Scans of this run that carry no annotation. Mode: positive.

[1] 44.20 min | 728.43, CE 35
intense (> 25 %): m/z 710.39; 600.38; 582.26; 564.34; 560.40; 481.28; 453.27; 368.18
moderate (5–25 %): m/z 711.46; 709.36; 692.36; 612.53; 599.25; 565.33; 494.25; 489.31; 472.29; 471.32; 464.23; 463.35; 451.30; 436.09; 393.00; 369.17; 361.27; 360.15; 350.15; 239.98

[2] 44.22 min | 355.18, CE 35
intense (> 25 %): m/z 337.06; 310.03; 169.01; 159.04
moderate (5–25 %): m/z 327.04; 310.98; 284.10; 267.00; 266.09; 258.15; 239.97; 197.19; 141.01; 132.04
faint (≤ 5 %): m/z 338.10; 291.03; 284.92; 268.14; 187.12

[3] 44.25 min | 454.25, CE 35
intense (> 25 %): m/z 436.24; 426.23; 367.22; 355.12
moderate (5–25 %): m/z 437.16; 435.51; 411.10; 410.01; 368.19; 357.20; 337.13; 258.16
faint (≤ 5 %): m/z 434.01; 426.97; 417.94; 409.28; 408.05; 369.28; 342.26; 325.16; 309.34; 292.01; 287.23; 285.94; 168.19

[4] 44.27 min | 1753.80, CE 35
intense (> 25 %): m/z 1735.80; 1681.07; 1640.67; 1622.10; 1550.94
moderate (5–25 %): m/z 1728.03; 1726.82; 1723.47; 1715.15; 1685.88; 1684.88; 1681.88; 1656.22; 1650.59; 1644.17; 1630.38; 1601.05; 1597.30; 1571.33; 1551.89; 1545.22; 1540.95; 1452.88; 1429.16; 1408.29; 1386.40; 751.87; 728.47

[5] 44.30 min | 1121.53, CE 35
intense (> 25 %): m/z 1103.61; 1102.51
moderate (5–25 %): m/z 1104.53; 1101.25; 1091.38; 1089.08; 1086.43; 1085.75; 1085.05; 1076.49; 1075.67; 1074.39; 1058.79; 1056.64; 1008.26; 1006.96; 984.80; 977.50; 878.48; 842.10; 830.37; 700.34; 425.23
faint (≤ 5 %): m/z 1097.16; 1092.58; 998.78; 908.46; 679.30

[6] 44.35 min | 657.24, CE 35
intense (> 25 %): m/z 638.88; 366.23; 204.04
moderate (5–25 %): m/z 640.00; 638.00; 637.11; 620.98; 612.95; 563.17; 562.49; 543.04; 537.17; 365.61; 292.11; 274.12
faint (≤ 5 %): m/z 657.03; 647.64; 642.97; 629.19; 628.37; 621.95; 613.69; 610.91; 599.21; 585.39; 564.14; 557.21; 495.19

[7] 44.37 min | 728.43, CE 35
intense (> 25 %): m/z 710.42; 600.34; 582.28; 564.36; 560.47; 481.25; 453.18; 393.21; 368.13
moderate (5–25 %): m/z 711.54; 709.48; 708.00; 684.21; 631.43; 599.33; 565.40; 494.20; 471.33; 464.28; 463.29; 436.33; 369.23; 361.19; 360.09; 350.18; 323.05; 322.19; 240.06

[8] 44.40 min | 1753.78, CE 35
intense (> 25 %): m/z 1681.16
moderate (5–25 %): m/z 1735.82; 1682.31; 1662.37; 1621.44; 1571.98; 1571.23; 1552.49; 1551.49; 1549.79; 1549.13; 1542.80; 1521.04; 1458.04; 1310.81; 1233.40; 1089.63
faint (≤ 5 %): m/z 1717.82; 1714.01; 1699.39; 1691.99; 1664.28; 1589.89; 1557.42; 1533.88; 1479.90; 1475.63; 728.35

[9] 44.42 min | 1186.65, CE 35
intense (> 25 %): m/z 1168.62; 728.42
moderate (5–25 %): m/z 1169.80; 1167.76; 1166.05; 1150.26; 1087.51; 1022.47; 939.46; 843.51; 826.21; 710.52; 580.29
faint (≤ 5 %): m/z 1160.04; 1145.35; 1142.95; 1124.52; 1058.62; 990.58; 922.56; 921.75; 596.53; 582.54; 564.36; 560.39; 481.50; 393.18; 368.16

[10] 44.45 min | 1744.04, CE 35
intense (> 25 %): m/z 1726.33; 1725.42; 1716.40; 1707.54; 1694.65; 1690.22; 1671.03; 1669.60; 1659.25; 1634.95; 1626.88; 1608.38; 1597.09; 1572.89; 1559.95; 1559.35; 1554.68; 1451.70; 1449.49; 1440.67; 1406.20; 1400.35; 1332.06; 1284.83; 1271.62; 1245.14; 1089.03; 728.61

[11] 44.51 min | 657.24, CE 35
intense (> 25 %): m/z 639.26; 366.06; 204.03
moderate (5–25 %): m/z 647.68; 640.27; 638.52; 636.68; 620.83; 612.87; 562.91; 292.08; 274.04
faint (≤ 5 %): m/z 648.95; 637.39; 625.66; 614.01; 611.15; 598.63; 592.71; 585.18; 563.71; 543.15; 541.09; 537.14; 536.06; 535.13; 520.84; 453.95

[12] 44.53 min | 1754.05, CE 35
intense (> 25 %): m/z 1736.09; 1716.48; 1689.73; 1681.18; 1640.69; 1451.63
moderate (5–25 %): m/z 1736.77; 1715.87; 1705.82; 1695.17; 1680.50; 1667.74; 1653.99; 1571.45; 1557.36; 1553.42; 1550.69; 1549.10; 1545.68; 1520.65; 1484.73; 1459.96; 1408.33; 1388.60; 1354.00; 1268.66; 986.84; 925.62

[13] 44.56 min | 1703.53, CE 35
intense (> 25 %): m/z 1630.24
moderate (5–25 %): m/z 1684.83; 1680.02; 1659.77; 1658.83; 1632.48; 1623.19; 1622.19; 1621.27; 1602.35; 1589.90; 1568.91; 1552.37; 1551.30; 1548.46; 1538.97; 1520.89; 1515.82; 1503.48; 1502.49; 1499.70; 1399.90; 1312.06; 1282.12
faint (≤ 5 %): m/z 1546.60; 1470.48; 1330.42; 1082.70

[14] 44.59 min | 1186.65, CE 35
intense (> 25 %): m/z 1168.73; 728.51
moderate (5–25 %): m/z 1168.02; 1165.81; 1087.72; 1058.37; 1022.74; 939.50; 843.46; 826.57; 727.33; 710.52; 580.46; 481.43; 368.15
faint (≤ 5 %): m/z 1169.56; 1160.45; 1159.33; 1150.70; 1118.23; 1105.46; 1040.88; 990.72; 840.66; 808.51; 711.56; 698.29; 560.42

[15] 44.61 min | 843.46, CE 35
intense (> 25 %): m/z 728.39
moderate (5–25 %): m/z 826.41; 825.55; 824.89; 710.41; 596.30; 483.34
faint (≤ 5 %): m/z 824.24; 823.12; 822.38; 814.11; 807.65; 806.92; 799.04; 796.85; 748.93; 729.40; 721.17; 706.76; 697.48; 679.31; 631.28; 582.35; 560.55; 482.44; 481.27; 368.16

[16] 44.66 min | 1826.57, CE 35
intense (> 25 %): m/z 1809.92; 1808.85; 1790.66; 1786.44; 1753.96; 1729.26; 1723.63; 1680.79
moderate (5–25 %): m/z 1807.94; 1781.99; 1778.35; 1769.97; 1750.18; 1748.48; 1744.82; 1727.34; 1704.75; 1686.50; 1656.16; 1646.48; 1563.36; 1547.42; 1527.15; 1171.37; 1162.51; 1149.72; 941.84; 711.63

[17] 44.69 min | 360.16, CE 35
intense (> 25 %): m/z 342.99; 342.05; 288.15; 245.00; 217.17
moderate (5–25 %): m/z 360.17; 341.05; 332.03; 319.05; 316.06; 315.16; 314.17; 287.54
faint (≤ 5 %): m/z 340.03; 327.85; 324.98; 324.09; 318.29; 317.04; 283.07; 263.21; 262.40; 228.96; 228.14; 213.06; 212.11; 174.98; 120.01

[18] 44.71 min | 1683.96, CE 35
intense (> 25 %): m/z 1657.43; 1652.37; 1646.67; 1625.03; 1610.72; 1568.76; 1560.74; 1532.76; 1493.17; 1451.82; 1350.13; 1224.57; 1068.45; 1050.75
moderate (5–25 %): m/z 1665.05; 1617.78; 1586.79; 1559.77; 1518.38; 1501.25; 1423.65; 1388.61; 1333.59; 1205.41; 1116.54; 1009.08; 876.33; 663.94

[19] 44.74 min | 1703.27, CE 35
intense (> 25 %): m/z 1630.89; 1630.25; 1551.79
moderate (5–25 %): m/z 1685.15; 1682.82; 1673.47; 1671.04; 1658.99; 1654.23; 1646.03; 1645.18; 1626.55; 1623.33; 1619.41; 1605.46; 1574.52; 1545.17; 1521.24; 1511.74; 1501.11; 1481.60; 1473.91; 1419.19; 1345.82; 1339.40; 1252.78; 1212.78; 1122.65

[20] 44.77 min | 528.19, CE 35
intense (> 25 %): m/z 510.00; 360.21; 204.07
moderate (5–25 %): m/z 510.81; 509.22; 508.02; 500.31; 499.38; 485.01; 484.02; 482.12; 469.09; 443.06; 431.30; 414.17; 413.02; 366.19; 168.03
faint (≤ 5 %): m/z 527.92; 483.13; 459.45; 456.01; 435.08; 434.04; 384.94; 365.36; 245.10; 186.10

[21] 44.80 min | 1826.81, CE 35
intense (> 25 %): m/z 1795.20; 1729.55; 1282.36; 710.52
moderate (5–25 %): m/z 1810.01; 1808.98; 1805.64; 1791.58; 1754.24; 1728.51; 1717.04; 1708.50; 1683.84; 1680.82; 1675.58; 1674.56; 1656.25; 1642.03; 1611.12; 1601.92; 1562.88; 1551.71; 1485.66; 1408.20; 1341.71; 1020.71; 998.68; 781.79

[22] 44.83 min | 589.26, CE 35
intense (> 25 %): m/z 571.27; 484.17; 413.18; 284.14
moderate (5–25 %): m/z 570.41; 568.99; 553.00; 545.13; 494.94; 492.21; 256.15
faint (≤ 5 %): m/z 580.14; 560.91; 554.01; 544.43; 543.11; 529.38; 527.23; 526.23; 502.30; 495.84; 475.19; 474.38; 466.38; 456.13; 387.07; 316.03; 296.14

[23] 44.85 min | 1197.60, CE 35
intense (> 25 %): m/z 1179.87; 1179.14; 825.44; 710.41
moderate (5–25 %): m/z 1180.81; 1176.70; 1170.30; 940.57; 807.49; 711.48
faint (≤ 5 %): m/z 1182.87; 1175.72; 1166.34; 1162.62; 1161.83; 1151.30; 1148.73; 1132.97; 1119.57; 1099.42; 1089.18; 922.10; 909.40; 808.50; 729.02; 693.41; 692.65; 452.31

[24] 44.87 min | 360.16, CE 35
intense (> 25 %): m/z 343.02; 342.09; 341.32; 288.09; 245.13; 217.18
moderate (5–25 %): m/z 332.28; 325.13; 324.14; 318.89; 317.11; 316.06; 315.07; 314.17; 263.11; 212.07; 175.18
faint (≤ 5 %): m/z 339.95; 331.16; 319.99; 301.91; 300.26; 262.23; 261.48; 238.10; 229.13; 213.00; 201.18

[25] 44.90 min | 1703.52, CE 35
intense (> 25 %): m/z 1686.05; 1684.78; 1675.01; 1671.79; 1644.89; 1635.93; 1631.56; 1630.35; 1603.64; 1583.18; 1574.71; 1514.19; 1455.16
moderate (5–25 %): m/z 1666.56; 1660.65; 1625.20; 1621.57; 1616.49; 1538.71; 1512.48; 1509.18; 1444.23; 1419.55; 1409.93; 1401.75; 1352.09; 1098.09; 1094.57

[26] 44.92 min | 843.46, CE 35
intense (> 25 %): m/z 825.26; 728.39
moderate (5–25 %): m/z 826.58; 697.43; 596.39; 483.41
faint (≤ 5 %): m/z 824.02; 822.99; 807.06; 798.87; 796.85; 749.09; 729.20; 720.99; 710.52; 706.98; 679.32; 631.40; 560.35; 489.33; 482.75; 481.40; 368.19

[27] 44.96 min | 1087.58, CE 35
intense (> 25 %): m/z 728.48
moderate (5–25 %): m/z 1069.62; 941.38; 840.36; 727.53; 710.46; 481.25; 368.23
faint (≤ 5 %): m/z 1070.64; 1068.87; 959.50; 923.49; 843.46; 823.57; 711.55; 709.57; 599.39; 582.36; 564.39; 560.50; 489.32; 464.25; 453.23; 393.11; 360.15

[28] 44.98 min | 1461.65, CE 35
intense (> 25 %): m/z 1444.50; 1443.73; 1429.59; 1424.87; 1403.07; 1388.82; 1339.71
moderate (5–25 %): m/z 1442.82; 1440.54; 1439.31; 1437.36; 1418.76; 1416.96; 1412.98; 1408.50; 1397.75; 1396.82; 1351.93; 1315.94; 1314.28; 1257.31; 1221.16; 1088.69; 1057.24; 1000.54; 944.06; 846.41; 748.10

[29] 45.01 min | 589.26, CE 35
intense (> 25 %): m/z 571.32; 484.24; 413.27; 284.03
moderate (5–25 %): m/z 588.87; 570.30; 568.93; 553.16; 544.82; 494.79; 256.13
faint (≤ 5 %): m/z 560.96; 552.07; 545.87; 543.10; 534.94; 530.86; 529.53; 502.07; 492.22; 476.17; 474.88; 474.13; 456.36; 452.96; 387.17; 288.12; 266.11

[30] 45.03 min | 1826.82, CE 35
intense (> 25 %): m/z 1791.50; 1761.66; 1753.94; 1729.56; 1681.22; 1615.58; 1551.31
moderate (5–25 %): m/z 1809.33; 1804.97; 1778.44; 1773.95; 1768.74; 1756.21; 1745.77; 1727.89; 1723.64; 1670.26; 1665.05; 1600.15; 1597.30; 1582.71; 1570.84; 1560.10; 1552.11; 1333.21; 1280.26; 1225.13; 1089.73

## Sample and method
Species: Homo sapiens
Acquired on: Thermo LTQ XL
Fraction: gel slice 3
Material: sweat
Treatment: exercise on treadmill
Method: gel loaded with 175ug_Peptide
Sample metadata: chromatography: Reversed phase; Easy-Spray PepMap 50µm x 150µm, 100Å, 2µm
Title: The in-gel proteomic characterization of exercise-induced sweat - (part III)
Accession: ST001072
